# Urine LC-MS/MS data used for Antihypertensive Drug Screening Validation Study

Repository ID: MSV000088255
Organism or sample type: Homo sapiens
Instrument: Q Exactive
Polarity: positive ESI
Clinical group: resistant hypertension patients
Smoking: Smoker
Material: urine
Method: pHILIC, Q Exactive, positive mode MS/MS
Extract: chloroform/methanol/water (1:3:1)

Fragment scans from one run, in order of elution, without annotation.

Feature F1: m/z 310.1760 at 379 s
130.0500 999
84.0444 680
91.0543 466
129.0652 144
265.1199 144
136.0753 118
147.0763 95
83.0606 79
85.0286 41

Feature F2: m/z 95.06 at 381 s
53.9978 999
54.0343 726
95.0601 474
68.0496 42

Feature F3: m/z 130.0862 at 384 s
112.0756 999
130.0865 561
84.0809 484
58.0656 158
70.0649 96
73.0282 70
67.0544 43
94.0649 41

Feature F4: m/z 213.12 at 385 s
170.0797 999
185.1025 899
84.0554 261
135.0912 70
177.1019 60
195.1118 56
57.0450 50
149.1071 49
169.0726 41

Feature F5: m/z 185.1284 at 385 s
126.0914 999
98.0601 610
185.1288 304
125.1074 185
70.0649 158
144.0649 104
143.1183 101
69.0335 60
100.0754 51

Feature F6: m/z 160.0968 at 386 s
100.0755 999
142.0865 909
98.0603 671
160.0971 613
70.0650 308
86.0598 287
98.0963 283
69.0337 264
55.0543 84
124.0762 79

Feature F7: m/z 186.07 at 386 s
62.9294 999
121.9666 997
123.0792 743
144.9828 316
127.0954 171
98.0601 100
55.0419 85
128.0699 80
126.0916 43
103.9554 42

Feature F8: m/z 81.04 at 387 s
54.0343 999
53.9977 347

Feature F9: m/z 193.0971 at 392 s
193.0967 999
80.0492 574
59.0495 400
96.0443 231
134.0595 224
121.9669 92
106.0652 74
163.0871 72
86.0596 68
105.0334 52

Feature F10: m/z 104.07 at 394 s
60.0810 999
62.0601 900
58.0655 706
86.0604 306
104.0711 208

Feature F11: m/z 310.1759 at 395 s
130.0500 999
84.0444 717
91.0543 454
265.1190 156
136.0756 149
129.0654 145
147.0767 120
248.0907 88
137.0594 81
247.1078 57

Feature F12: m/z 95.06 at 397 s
53.9977 999
54.0343 986
95.0601 440
68.0496 44

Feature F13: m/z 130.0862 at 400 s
112.0758 999
130.0867 573
84.0810 438
58.0653 164
70.0649 93
73.0283 93
67.0544 78

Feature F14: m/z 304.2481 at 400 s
111.1164 999
69.0701 861
199.1681 136
55.0544 115
53.0024 74

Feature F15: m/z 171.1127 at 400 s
125.1077 999
171.1132 792
72.0446 248
84.0808 131
112.0758 125
125.0706 125
96.0157 120
96.0684 115
57.0574 103
89.0707 99

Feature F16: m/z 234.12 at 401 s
187.8831 999
210.8998 506
62.9295 409
193.0969 119
169.8715 45

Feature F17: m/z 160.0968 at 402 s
98.0602 999
142.0865 923
100.0755 848
160.0966 760
70.0650 384
98.0962 290
86.0597 234
69.0335 210
124.0762 86
72.0810 75

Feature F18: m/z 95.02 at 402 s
53.9978 999
54.0344 938
68.0497 47

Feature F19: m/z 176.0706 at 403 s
81.0336 999
96.0443 127
53.0389 124

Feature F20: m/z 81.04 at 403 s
54.0343 999
53.9978 384

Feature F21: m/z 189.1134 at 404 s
107.0603 999
189.1127 719
66.0341 431
148.0870 388
106.9051 49
64.9274 45

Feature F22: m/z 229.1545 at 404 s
70.0651 999
142.0863 277
58.0655 177
60.0810 77
100.0754 77
96.0809 74
84.0810 59
114.0553 51
124.0762 41

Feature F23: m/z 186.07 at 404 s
62.9294 999
121.9667 974
123.0794 652
144.9814 352
128.0699 84
103.9554 74
55.0419 65

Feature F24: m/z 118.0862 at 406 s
58.0655 999
118.0858 365
76.0759 300
100.0753 290
59.0730 59

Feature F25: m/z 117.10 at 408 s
74.0965 999
72.0446 741
100.0753 547
117.1027 255

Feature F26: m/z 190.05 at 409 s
162.0548 999
190.0507 498
81.0336 257
116.0497 233
89.0388 159
108.0644 79
149.0229 67
66.0340 56
107.0614 49
134.0595 45

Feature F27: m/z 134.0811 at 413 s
74.0601 999
56.0498 514
134.0816 106

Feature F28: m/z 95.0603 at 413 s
53.9978 999
54.0343 873
95.0600 377
68.0496 41

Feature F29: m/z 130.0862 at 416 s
112.0757 999
130.0867 642
84.0810 563
58.0656 160
70.0649 84
73.0282 83
67.0544 71
94.0649 66
95.0495 40

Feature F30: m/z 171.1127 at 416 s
125.1076 999
171.1134 890
72.0446 312
84.0447 234
89.0708 208
112.0759 180
130.0867 167
96.0683 144
84.0809 134
55.0543 128

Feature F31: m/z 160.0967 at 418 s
98.0601 999
142.0864 884
160.0966 717
100.0755 488
98.0960 441
70.0649 365
69.0335 327
86.0598 274
124.0762 107
96.0808 100

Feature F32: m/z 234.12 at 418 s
187.8830 999
210.8997 522
62.9294 415
193.0967 135
96.0444 57
169.8713 43

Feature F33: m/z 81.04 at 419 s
54.0343 999
53.9978 367

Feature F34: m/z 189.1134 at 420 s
107.0603 999
189.1128 853
66.0341 464
148.0869 440

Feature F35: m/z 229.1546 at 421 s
229.1580 999
70.0650 711
142.0865 303
84.0809 210
100.0754 143
149.0712 76
96.0799 58
58.0655 54
115.0389 49
188.0907 46

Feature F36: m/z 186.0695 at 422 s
62.9293 999
121.9664 872
123.0791 732
144.9827 296
83.0851 96
128.0712 66
55.0422 45

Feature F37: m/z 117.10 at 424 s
74.0965 999
100.0754 616
72.0445 610
117.1026 240

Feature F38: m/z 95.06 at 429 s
53.9978 999
54.0343 839
95.0601 242

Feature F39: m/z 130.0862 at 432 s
112.0757 999
84.0445 837
130.0866 530
84.0810 433
58.0655 132
70.0650 132
56.0498 88
73.0283 71
67.0544 62

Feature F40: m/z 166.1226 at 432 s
96.0443 999
166.1218 990
110.0597 123
148.0752 59
71.0856 53
53.0026 41

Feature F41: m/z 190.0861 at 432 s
162.0551 999
81.0336 689
190.0857 457
116.0497 286
89.0388 209
53.0389 94
134.0596 47

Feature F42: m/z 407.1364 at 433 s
258.0309 999
286.0279 905
318.0551 700
230.0371 487
346.0833 238
364.0942 223
167.0721 214
139.0546 146
407.1395 107
166.0646 99

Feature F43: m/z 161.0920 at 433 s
84.0444 999
144.0650 361
56.0499 124
116.0709 89

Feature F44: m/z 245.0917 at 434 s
170.0611 999
115.0542 719
142.0656 144
181.0963 62

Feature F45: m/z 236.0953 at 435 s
189.8798 999
212.8979 499
64.9276 244
62.9295 229
171.8693 57
130.0506 49
218.0849 46

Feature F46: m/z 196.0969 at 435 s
125.0230 999
196.0961 837
121.0283 748
81.0331 409
79.0180 353
178.0859 324
97.0287 193
65.0389 189
150.0917 109
70.0652 87

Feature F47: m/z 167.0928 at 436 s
81.0447 999
167.0927 603
139.0982 302
122.0714 300
54.0342 110

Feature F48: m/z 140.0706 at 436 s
140.0712 999
125.0467 816
96.0444 209
70.0651 173
108.0443 84
95.0602 67
97.0521 45
122.0601 42
112.0870 41
109.0528 37

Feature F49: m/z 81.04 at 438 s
54.0344 999
53.9978 434
53.0391 220

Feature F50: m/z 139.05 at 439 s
121.0394 999
93.0445 385
66.0341 71
139.0496 47

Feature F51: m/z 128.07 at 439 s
86.0596 999
82.0652 546
128.0712 503
110.0597 237
84.0446 154
100.0755 147
55.0547 43

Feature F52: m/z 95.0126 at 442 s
95.0126 999
53.9978 584
54.0343 454
68.0498 105
53.0027 26

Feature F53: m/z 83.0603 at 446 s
83.0601 999
81.0336 45
50.0379 42
57.3178 38
63.7782 36

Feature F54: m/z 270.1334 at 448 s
85.0287 999
109.0288 270
270.1313 252
127.0384 195
211.0596 195

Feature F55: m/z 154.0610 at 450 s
154.0613 999
95.0240 585
68.0130 526
136.0513 377
126.0554 197
108.0442 162
95.0600 109
112.0511 98
136.0393 92
80.0493 90

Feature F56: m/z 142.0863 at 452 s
142.0865 999
68.0498 813
96.0810 675
81.0337 158
56.0500 53

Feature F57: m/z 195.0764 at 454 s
120.0440 999
92.0497 345
65.0388 182
195.0755 44
154.0504 42

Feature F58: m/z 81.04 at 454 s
54.0343 999
53.9978 373
53.0389 82

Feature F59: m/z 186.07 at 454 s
123.0794 999
62.9294 476
121.9668 433
128.0700 183
144.9815 143
82.0654 106
55.0420 84
54.0343 80
82.0527 77
140.1184 47

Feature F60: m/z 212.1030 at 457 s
124.0872 999
195.0773 437
125.0711 408
109.0758 259
166.0982 253
83.0603 240
70.0653 240
58.0653 233
170.0915 205
72.0808 174

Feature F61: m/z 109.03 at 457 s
62.9900 999
65.0059 568
109.0319 383

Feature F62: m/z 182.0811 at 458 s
182.0806 999
108.0443 697
164.0714 638
118.0653 379
109.0526 340
120.0803 178
80.0490 96
91.0545 82
119.0732 70
136.0754 61

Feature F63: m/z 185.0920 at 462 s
185.0909 999
149.0714 660
121.0762 651
95.0602 612
167.0804 532
98.0602 454
107.0606 446
144.0653 401
137.0717 351
119.0598 271

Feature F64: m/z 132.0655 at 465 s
114.0551 999
132.0651 517
56.0498 281
88.0761 255
58.0290 185
72.0444 161
70.0654 155
114.0911 145
90.0547 93
75.0437 75

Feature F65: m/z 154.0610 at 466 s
154.0612 999
95.0237 581
112.0506 548
68.0133 441
136.0507 373
142.0859 230
126.0547 100
108.0448 85
69.0447 81
121.9661 79

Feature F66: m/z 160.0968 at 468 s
100.0754 999
142.0863 414
96.0809 125
68.0497 112
56.0499 84
160.0962 73
70.0650 63
114.0912 54
55.0548 45

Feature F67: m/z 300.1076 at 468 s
124.0761 999
109.0525 215
162.0214 134
99.0436 80
96.0443 45

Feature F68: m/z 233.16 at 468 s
85.0286 999
86.0316 566
233.1562 543
174.0835 115
57.0336 49
60.0809 40

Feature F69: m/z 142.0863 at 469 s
142.0864 999
68.0497 772
96.0809 647
56.0497 53
114.0552 40

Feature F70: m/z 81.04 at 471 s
54.0343 999
53.9978 407

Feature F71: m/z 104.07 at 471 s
86.0596 999
58.0656 467
104.0711 301
57.0336 225
87.0441 133

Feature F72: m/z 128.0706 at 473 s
82.0653 999
86.0596 971
128.0713 507
57.0451 170
58.0654 120
111.0442 117
100.0754 97
69.0334 67
55.0547 59

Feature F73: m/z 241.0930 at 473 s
128.0451 999
110.0345 267
67.0180 226
127.0615 140
55.0296 89
84.0809 89
57.0337 76
125.1077 55
171.1134 55
97.0285 50

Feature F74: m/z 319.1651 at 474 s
130.0655 999
85.0286 549
319.1656 467
176.0717 107
260.0917 106
60.0809 70
103.0545 58

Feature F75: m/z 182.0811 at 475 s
182.0805 999
108.0443 757
164.0714 697
118.0653 453
109.0526 384
120.0802 188
80.0491 101
119.0731 64
136.0754 64
146.0602 46

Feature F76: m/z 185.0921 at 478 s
185.0928 999
149.0710 932
167.0819 766
121.0759 744
98.0600 723
107.0603 698
144.0650 612
119.0606 467
95.0600 308
111.0551 283

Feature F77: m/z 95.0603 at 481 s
95.0601 999
53.9978 819
54.0343 689
68.0498 189

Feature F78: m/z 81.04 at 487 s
54.0343 999
53.9978 332

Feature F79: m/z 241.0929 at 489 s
128.0452 999
110.0345 307
67.0181 246
127.0616 118
58.0652 94
84.0811 87
57.0337 82
55.0292 81
97.0282 47

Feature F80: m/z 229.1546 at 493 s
229.1533 999
70.0651 647
142.0866 308
58.0653 89
96.0811 70
60.0811 66
114.0553 47
114.0915 29

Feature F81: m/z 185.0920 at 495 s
98.0601 999
144.0651 978
70.0650 173
95.0601 144
185.0909 130

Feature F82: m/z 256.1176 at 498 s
85.0286 999
256.1193 348
95.0126 169
197.0449 131
60.0810 54

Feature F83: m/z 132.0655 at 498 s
72.0446 999
114.0553 635
90.0548 623
55.0180 189
88.0753 103
114.0911 88
86.0604 78
60.0443 42

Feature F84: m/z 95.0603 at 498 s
95.0601 999
53.9978 631
54.0343 517
68.0497 191

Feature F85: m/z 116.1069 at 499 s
116.1066 999
98.0961 829
99.1045 641
84.0810 308
70.0651 49

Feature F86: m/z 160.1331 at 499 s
160.1333 999
60.0811 436
58.0652 360
100.0755 173
59.0732 161
59.0496 78
55.0543 33

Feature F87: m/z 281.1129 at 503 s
130.0501 999
84.0444 928
107.0488 698
201.1016 135
129.0654 126
152.0709 118
147.0765 98
53.0389 90
56.0497 87
83.0599 75

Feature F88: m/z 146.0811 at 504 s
86.0603 999
84.0809 151
146.0816 109
87.0440 60
69.0336 55

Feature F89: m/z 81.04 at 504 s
54.0342 999
53.9977 283

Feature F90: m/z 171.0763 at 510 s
171.0774 999
96.0685 839
125.0707 543
95.0602 332
125.1077 211
97.0757 171
81.0450 48
68.0496 34

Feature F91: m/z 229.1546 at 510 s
229.1532 999
70.0651 700
142.0866 313
58.0652 93
96.0809 77
60.0812 62
114.0553 45
114.0910 34
68.0496 29

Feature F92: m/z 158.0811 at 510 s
98.0602 999
70.0650 934
116.0710 702
158.0813 519
112.0757 374
140.0711 300
55.0185 269
56.0500 268
112.1117 233
94.0649 146

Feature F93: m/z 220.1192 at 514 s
220.1184 999
160.0622 560
136.0620 121
202.1093 111
148.0613 73
119.0351 66
186.0763 66
133.0512 30
176.0919 26

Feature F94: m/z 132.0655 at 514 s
72.0446 999
114.0554 647
90.0549 623
55.0180 225
86.0596 101
60.0447 53
88.0753 52
58.0655 46
70.0655 44

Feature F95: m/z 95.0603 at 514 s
95.0601 999
53.9978 523
54.0343 354
68.0497 220

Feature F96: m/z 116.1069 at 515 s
116.1067 999
98.0961 885
84.0810 622
99.1045 540

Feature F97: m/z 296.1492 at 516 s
85.0285 999
296.1488 406
107.0488 275
237.0745 91
60.0810 80

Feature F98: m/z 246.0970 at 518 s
246.0967 999
210.0767 725
82.0652 602
228.0871 574
162.0218 396
85.0286 376
110.0597 373
100.0394 370
128.0713 353
83.0492 341

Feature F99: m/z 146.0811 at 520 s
86.0603 999
84.0809 177
146.0816 127
87.0441 67
69.0335 42

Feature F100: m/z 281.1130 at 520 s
130.0499 999
84.0443 881
107.0487 686
147.0764 126
129.0652 112
152.0709 108
83.0606 99
56.0497 76
53.0389 58
79.0544 48
